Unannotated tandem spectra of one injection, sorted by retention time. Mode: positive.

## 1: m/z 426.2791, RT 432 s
m/z       RA
===================
96.9928   40
97.9960   6
98.9906   100
111.9987  6
117.8943  4
154.8145  3
211.0100  9
211.0341  41
224.1250  6
239.1476  27
268.1501  16
270.1781  3
295.1177  5
304.3586  11

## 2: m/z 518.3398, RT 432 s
m/z       RA
===================
112.8962  3
114.8931  2
361.1547  15
417.2194  100
473.2816  43

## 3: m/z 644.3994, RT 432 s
m/z       RA
===================
95.0161   3
111.0800  3
127.0755  4
133.1013  100
147.0807  7
153.0916  4
185.0989  4
210.7913  13
210.8173  12
213.0944  7
231.1036  3
295.1723  24
304.3470  10
313.1839  4

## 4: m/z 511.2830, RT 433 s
m/z       RA
===================
62.0218   12
65.9780   13
70.0838   9
89.0598   13
112.8955  12
114.8934  11
208.1668  11
210.8650  100
210.8904  58
280.1337  10
304.3337  23
439.3741  11

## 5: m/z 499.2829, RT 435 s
m/z       RA
===================
112.8955  4
175.9911  5
212.9483  19
212.9745  15
304.3439  7
443.2201  100
499.2824  21

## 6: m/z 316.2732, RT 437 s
m/z       RA
===================
64.0432   2
74.0602   100
84.9080   2
112.8958  11
140.1068  5
184.0580  3
191.2232  3
251.7148  5
271.7309  5
304.3493  5
316.2724  13

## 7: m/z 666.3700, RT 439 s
m/z       RA
===================
69.0319   3
170.2072  4
184.0713  3
304.3280  10
304.3683  9
335.1772  7
509.1862  27
565.2429  7
621.3113  100
641.9677  4

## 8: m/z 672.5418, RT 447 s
m/z       RA
===================
54.0484   2
138.1277  30
197.8341  3
215.7530  4
304.3472  4
328.0844  2
475.3985  9
500.3896  4
518.4222  4
520.2248  3
551.8087  3
560.4156  45
612.5235  5
672.5417  100

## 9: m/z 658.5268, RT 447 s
m/z       RA
===================
138.1278  59
212.9636  25
304.3398  5
363.2705  5
475.3995  12
546.3998  65
630.5299  6
658.5256  100

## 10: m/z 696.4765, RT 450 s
m/z       RA
===================
102.1277  5
288.9193  3
304.3439  13
439.2105  4
495.2685  16
511.2616  57
549.3182  3
551.3263  14
567.3239  100
584.3189  16
623.3864  65
640.3833  9
661.4453  3
679.4453  15

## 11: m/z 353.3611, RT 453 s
m/z       RA
===================
68.9082   1
80.9480   17
90.9769   18
116.1177  2
158.9640  9
183.1130  2
304.3418  2
312.3260  8
347.3265  2
353.3604  100

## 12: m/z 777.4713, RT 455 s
m/z       RA
===================
63.9097   4
210.2682  4
216.9234  4
226.9522  8
232.8969  16
233.0949  4
242.9277  9
304.3477  52
352.0623  4
368.8756  4
759.2626  5
759.4312  12
777.4684  100

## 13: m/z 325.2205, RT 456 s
m/z       RA
===================
50.0353   19
149.0234  94
150.0266  42
304.3214  46
304.3632  100

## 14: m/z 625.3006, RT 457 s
m/z       RA
===================
73.9466   6
83.9157   6
106.1034  6
127.9579  6
158.9643  13
216.9232  92
226.9513  100
304.3474  28
424.4731  7
485.9377  7

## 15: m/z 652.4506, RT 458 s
m/z       RA
===================
55.0276   3
226.9511  7
242.9253  2
243.9383  2
304.3625  3
439.2031  8
495.2664  100
551.2341  2
551.3292  84
607.3917  23

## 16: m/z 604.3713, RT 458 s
m/z       RA
===================
96.1332   5
181.8945  5
212.7721  19
212.7962  14
304.3497  6
427.2515  100

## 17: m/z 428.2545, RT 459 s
m/z       RA
===================
203.1282  4
213.0067  9
229.0009  15
230.0019  13
248.0136  4
265.0729  8
266.0753  13
280.0909  4
281.0681  10
282.0708  15
296.0887  5
298.0663  9
304.3474  20
428.2538  100

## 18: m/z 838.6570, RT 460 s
m/z       RA
===================
62.0237   2
84.0673   2
88.1121   100
210.9251  20
226.2087  2
226.9515  47
294.9405  2
304.3506  6
362.9268  22
430.9140  4
441.1073  2

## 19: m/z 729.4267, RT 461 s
m/z       RA
===================
60.9406   2
78.0110   2
180.1226  2
190.2049  2
303.1814  15
304.3510  2
309.0085  2
427.2519  100
487.2219  2
573.2996  2
590.3266  2

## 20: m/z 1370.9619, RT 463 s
m/z       RA
===================
211.1635  1
495.2661  13
551.3293  54
607.3922  100
663.4550  75

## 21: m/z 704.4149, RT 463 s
m/z       RA
===================
90.9772   3
158.9645  10
212.2690  2
226.9514  92
227.9550  31
228.9567  10
294.9368  2
304.3220  3
304.3621  7
362.9273  3
363.9319  3
368.4124  2
704.4154  100

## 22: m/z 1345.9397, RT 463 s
m/z       RA
===================
495.2672  19
496.2698  24
497.2735  12
551.3296  44
552.3328  72
553.3359  43
607.3922  50
608.3955  100
609.3988  75
610.4016  17
663.4550  23
664.4587  56
665.4614  50
666.4650  15

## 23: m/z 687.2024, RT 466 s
m/z       RA
===================
91.0574   53
167.0555  28
225.0428  25
239.0949  40
240.0959  29
356.0713  34
357.0688  37
358.0692  29
359.0284  57
360.0290  95
361.0263  100
362.0270  72
431.0843  29
432.0878  34

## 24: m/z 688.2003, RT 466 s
m/z       RA
===================
91.0573   37
167.0560  29
225.0429  20
227.0409  17
239.0953  27
241.0929  23
357.0702  39
359.0240  23
360.0287  35
361.0271  100
362.0268  42
363.0243  59
431.0871  27
433.0830  20

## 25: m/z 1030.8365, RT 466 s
m/z       RA
===================
204.8597  2
304.3584  2
495.2661  54
523.6230  2
551.3297  100
551.4056  2
607.3917  69
663.4559  23
894.9992  2

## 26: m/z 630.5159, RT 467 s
m/z       RA
===================
70.0539   5
91.8895   5
132.9439  5
229.7568  4
304.3368  8
319.7727  4
450.3080  25
452.1263  5
556.3869  5
590.6058  5
623.2643  4
630.5142  100

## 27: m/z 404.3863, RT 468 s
m/z       RA
===================
88.0218   3
103.8629  3
267.8520  3
304.3495  15
333.0664  3
404.3864  100

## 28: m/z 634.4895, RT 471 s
m/z       RA
===================
51.0347   1
51.9804   1
90.9770   6
143.1174  1
158.9642  17
200.8278  1
226.9515  100
304.3507  6
362.9266  3
577.8893  1

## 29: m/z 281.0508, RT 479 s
m/z       RA
===================
81.0496   6
106.0183  8
149.0233  53
150.0266  84
151.0285  100
206.0011  7
281.0514  45

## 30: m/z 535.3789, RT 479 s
m/z       RA
===================
77.0962   6
83.9048   5
197.0809  100
304.3387  17
535.3802  11

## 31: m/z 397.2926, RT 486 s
m/z       RA
===================
139.0051  3
155.0319  5
173.0422  100
191.0529  40
228.0459  2
245.8933  3
285.1337  3
285.1676  75
303.1778  39
304.3271  19
304.3709  13
397.2926  33

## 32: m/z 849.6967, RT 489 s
m/z       RA
===================
59.0743   2
86.1056   2
120.0284  2
172.8625  2
304.3236  11
304.3682  12
547.4736  4
569.4568  12
573.4913  14
595.4705  28
761.2507  3
761.3889  3
849.6960  100

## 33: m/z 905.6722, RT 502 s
m/z       RA
===================
74.0964   3
81.0702   3
83.0858   2
95.0858   3
247.8408  2
265.2524  4
304.3492  15
601.5207  51
603.5373  32
605.5295  3
623.5011  100
625.5165  44
750.4944  3

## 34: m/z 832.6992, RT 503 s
m/z       RA
===================
81.0699   18
109.8761  3
166.0865  100
198.0760  3
206.1175  49
304.3282  13
304.3690  9
365.8621  4
394.3198  7
621.0528  4
749.6121  6
779.5987  4
832.6971  22

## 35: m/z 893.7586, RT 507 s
m/z       RA
===================
589.5212  11
603.5334  3
611.5001  17
625.5164  13
893.7585  100

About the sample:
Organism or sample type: Komagataella phaffii
MS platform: Q Exactive HF
Preparation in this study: Yeast lipid extract; 2D LC with HILIC (BEH Amide) void volume passed to RP (HSS T3) column; Q Exactive HF, data-dependent MS/MS, positive mode.
Sample: method: 2D HILIC-RP LC-MS/MS, positive mode, Q Exactive HF, data-dependent; material: yeast cells lipid extract
Study: Komagataella phaffii lipids 2D RP HILIC
